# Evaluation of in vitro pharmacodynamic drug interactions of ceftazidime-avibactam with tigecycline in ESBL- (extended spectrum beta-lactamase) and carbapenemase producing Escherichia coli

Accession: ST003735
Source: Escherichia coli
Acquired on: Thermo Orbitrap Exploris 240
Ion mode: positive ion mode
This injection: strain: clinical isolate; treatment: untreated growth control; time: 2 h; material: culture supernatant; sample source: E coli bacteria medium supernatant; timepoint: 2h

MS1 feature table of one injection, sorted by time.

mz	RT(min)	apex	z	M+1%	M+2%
588.3019	5.61	8.6e5	-	-	-
603.3492	5.61	5.3e5	-	-	-
417.2130	5.61	5.1e5	1	32	-
72.0806	5.63	2.6e6	-	-	-
182.0810	5.63	9.8e5	-	-	-
140.0680	5.63	6.1e5	-	-	-
224.1391	5.63	5.2e5	-	-	-
596.3393	5.65	2.0e6	1	33	-
589.3221	5.65	6.9e5	-	-	-
408.2127	5.65	6.1e5	-	-	-
521.2601	5.65	5.5e5	-	-	-
344.1925	5.66	8.0e5	1	23	-
644.3314	5.66	6.0e5	-	-	-
217.1430	5.66	5.5e5	-	-	-
255.1582	5.72	1.0e6	-	-	-
216.1358	5.72	9.6e5	-	-	-
452.2501	5.74	2.7e6	1	25	-
358.1607	5.74	1.1e6	1	21	-
227.1025	5.75	4.4e6	1	10	-
488.3187	5.75	2.1e6	1	22	-
150.0582	5.77	4.3e6	-	-	-
378.2021	5.77	3.2e6	-	-	-
454.2656	5.77	9.9e5	1	22	-
119.0831	5.77	7.4e5	-	-	-
377.1850	5.78	2.3e6	1	13	-
70.0637	5.78	1.7e6	-	-	-
577.2973	5.78	1.3e6	1	27	-
314.2184	5.80	4.5e6	1	18	-
216.1358	5.80	3.4e6	-	-	-
118.0891	5.80	1.6e6	-	-	-
370.1735	5.80	7.0e5	-	-	-
205.0971	5.81	6.6e6	1	14	-
215.1806	5.81	1.2e6	-	-	-
215.1316	5.83	6.6e6	-	-	-
237.1234	5.83	3.1e6	1	14	-
546.3491	5.83	3.1e6	1	34	-
215.1301	5.83	2.7e6	-	-	-
329.1493	5.83	1.4e6	1	24	-
215.1273	5.83	1.1e6	-	-	-
592.3333	5.83	7.6e5	1	37	-
442.2374	5.83	4.8e5	-	-	-
216.1358	5.85	6.2e6	1	9	-
431.2973	5.85	3.6e6	1	17	-
356.1580	5.85	2.4e6	1	15	-
169.1334	5.85	1.4e6	1	12	-
228.4168	5.85	6.9e5	-	-	-
320.1635	5.85	5.6e5	-	-	-
354.1997	5.85	5.3e5	-	-	-
635.3965	5.85	5.2e5	1	41	-
70.0637	5.86	3.5e6	-	-	-
253.0946	5.86	6.0e5	-	-	-
441.2340	5.88	1.6e6	-	-	-
340.1839	5.88	1.3e6	-	-	-
215.1445	5.89	6.2e6	1	9	58
146.1174	5.89	4.6e6	-	-	-
141.0657	5.89	2.3e6	-	-	-
588.3596	5.89	1.7e6	1	31	-
215.1830	5.89	1.6e6	-	-	-
447.2234	5.89	1.4e6	1	17	-
435.2000	5.89	7.2e5	-	-	-
374.2282	5.91	4.3e6	1	18	-
182.0811	5.91	1.2e6	1	13	-
603.3703	5.91	1.0e6	1	43	-
611.3751	5.91	8.0e5	1	45	-
412.1841	5.91	5.7e5	-	-	-
288.1914	5.92	1.3e6	1	12	-
324.1317	5.92	9.7e5	-	-	-
273.1555	5.92	9.7e5	-	-	-
502.3232	5.92	9.5e5	1	29	-
397.2443	5.94	2.2e6	-	-	-
500.3074	5.94	2.0e6	1	34	-
302.1496	5.94	1.5e6	1	17	-
574.3439	5.94	1.5e6	-	-	-
566.3168	5.94	1.3e6	1	31	-
136.0756	5.94	1.1e6	-	-	-
559.3441	5.94	8.6e5	-	-	-
120.0806	5.95	4.6e6	-	-	-
488.3073	5.95	3.1e6	1	23	-
495.2809	5.95	1.7e6	1	26	-
617.3857	5.95	8.1e5	-	-	-
132.1041	5.95	8.0e5	-	-	-
217.0970	5.95	6.2e5	-	-	-
427.2547	5.95	5.7e5	-	-	-
274.1759	5.97	2.2e6	1	13	-
76.0755	5.97	2.0e6	-	-	-
144.1017	5.97	1.3e6	-	-	-
61.0104	5.97	8.6e5	-	-	-
630.3158	5.97	8.3e5	-	-	-
312.1315	5.97	5.6e5	-	-	-
131.1177	5.98	3.0e6	-	-	-
344.1449	5.98	7.6e5	-	-	-
114.0912	5.98	6.9e5	-	-	-
213.1598	5.98	6.3e5	-	-	-
152.0539	6.00	5.2e6	-	-	-
357.2129	6.00	4.5e6	1	18	-
643.3470	6.00	8.3e5	1	31	-
395.1687	6.00	5.6e5	-	-	-
379.1949	6.00	4.8e5	-	-	-
578.3210	6.02	2.4e6	1	23	-
722.3257	6.02	9.5e5	-	-	-
681.3840	6.02	8.7e5	1	35	-
603.3165	6.02	6.2e5	-	-	-
706.3793	6.02	6.0e5	-	-	-
173.1283	6.03	6.7e6	1	10	-
471.2920	6.03	1.8e6	1	23	12
543.3129	6.03	1.5e6	-	-	-
248.1104	6.03	1.4e6	-	-	-
248.1074	6.03	1.1e6	-	-	-
355.1609	6.03	8.3e5	-	-	-
150.0531	6.03	7.7e5	-	-	-
512.2908	6.03	7.2e5	-	-	-
61.7781	6.03	6.4e5	-	-	-
601.2637	6.03	5.4e5	-	-	-
61.0105	6.05	2.0e6	-	-	-
358.1606	6.05	1.7e6	1	16	-
737.2964	6.05	8.6e5	1	46	-
721.3222	6.06	3.1e6	-	-	-
247.1173	6.06	2.3e6	-	-	-
150.0540	6.06	1.3e6	-	-	-
376.1529	6.06	7.7e5	-	-	-
709.3792	6.06	5.8e5	1	39	-
350.1855	6.06	5.0e5	-	-	-
624.3055	6.06	4.9e5	-	-	-
372.1560	6.08	6.2e6	1	18	5
552.2514	6.08	5.9e6	1	23	8
471.2809	6.08	5.2e6	-	-	-
655.3143	6.08	3.7e6	1	31	-
511.2869	6.08	3.0e6	-	-	-
575.3214	6.08	2.0e6	1	27	-
677.2961	6.08	1.7e6	1	48	-
532.2792	6.08	1.7e6	1	20	-
157.0969	6.08	1.1e6	-	-	-
628.3000	6.08	1.0e6	1	26	-
109.0631	6.08	7.6e5	-	-	-
606.3158	6.08	6.9e5	-	-	-
401.1844	6.08	6.2e5	-	-	-
727.3680	6.08	5.4e5	-	-	-
693.2701	6.08	5.0e5	-	-	-
463.2551	6.08	4.9e5	-	-	-
344.1037	6.09	4.7e6	1	9	9
520.2792	6.09	4.2e6	1	27	-
61.0105	6.09	3.3e6	-	-	-
328.1297	6.09	2.5e6	1	11	-
72.0806	6.09	2.2e6	-	-	-
151.0575	6.09	1.8e6	-	-	-
265.1545	6.09	1.7e6	-	-	-
129.1021	6.09	1.0e6	-	-	-
445.2653	6.09	8.6e5	-	-	-
611.2881	6.09	7.6e5	-	-	-
549.2425	6.09	5.8e5	-	-	-
150.0330	6.09	5.5e5	-	-	-
633.2702	6.09	5.1e5	-	-	-
424.2187	6.09	5.0e5	-	-	-
591.3162	6.11	5.1e6	1	29	-
378.2020	6.11	3.5e6	1	23	-
150.0615	6.11	2.3e6	-	-	-
138.0484	6.11	1.9e6	-	-	-
138.0548	6.11	1.7e6	-	-	-
150.0544	6.11	1.7e6	-	-	-
657.3243	6.11	1.5e6	1	32	-
106.0485	6.11	1.2e6	-	-	-
531.2952	6.11	9.3e5	1	31	-
150.0634	6.11	8.6e5	-	-	-
226.0821	6.11	7.3e5	-	-	-
134.0310	6.11	5.3e5	-	-	-
102.0548	6.12	4.4e6	1	4	-
330.2020	6.12	4.1e6	1	16	-
251.1136	6.12	1.3e6	-	-	-
472.2844	6.12	1.3e6	-	-	-
316.1975	6.12	1.1e6	-	-	-
400.1862	6.12	1.1e6	-	-	-
613.2978	6.12	1.0e6	-	-	-
211.1439	6.14	3.5e6	1	11	-
183.1490	6.14	2.0e6	1	11	-
667.3768	6.14	1.4e6	-	-	-
87.0262	6.14	1.1e6	-	-	-
320.1964	6.14	1.0e6	-	-	-
519.2553	6.14	9.8e5	-	-	-
615.3703	6.14	9.7e5	1	21	-
663.3701	6.14	9.6e5	1	41	-
505.2763	6.14	8.7e5	-	-	-
481.2054	6.14	8.0e5	-	-	-
511.2189	6.14	7.4e5	-	-	-
71.5445	6.14	5.2e5	-	-	-
609.2997	6.14	5.2e5	-	-	-
601.3544	6.14	4.9e5	-	-	-
169.1334	6.14	4.8e5	-	-	-
308.1577	6.15	5.7e6	1	15	-
593.3259	6.15	3.2e6	1	20	-
470.2968	6.15	2.9e6	1	20	-
287.1731	6.15	1.9e6	-	-	-
645.3808	6.15	1.7e6	1	45	-
105.0560	6.15	1.5e6	-	-	-
465.2314	6.15	9.3e5	1	27	-
527.1929	6.15	7.7e5	-	-	-
378.1293	6.15	5.3e5	-	-	-
628.3654	6.15	5.1e5	-	-	-
491.2500	6.17	3.3e6	1	21	-
457.2652	6.17	2.1e6	-	-	-
511.3232	6.17	1.4e6	1	26	-
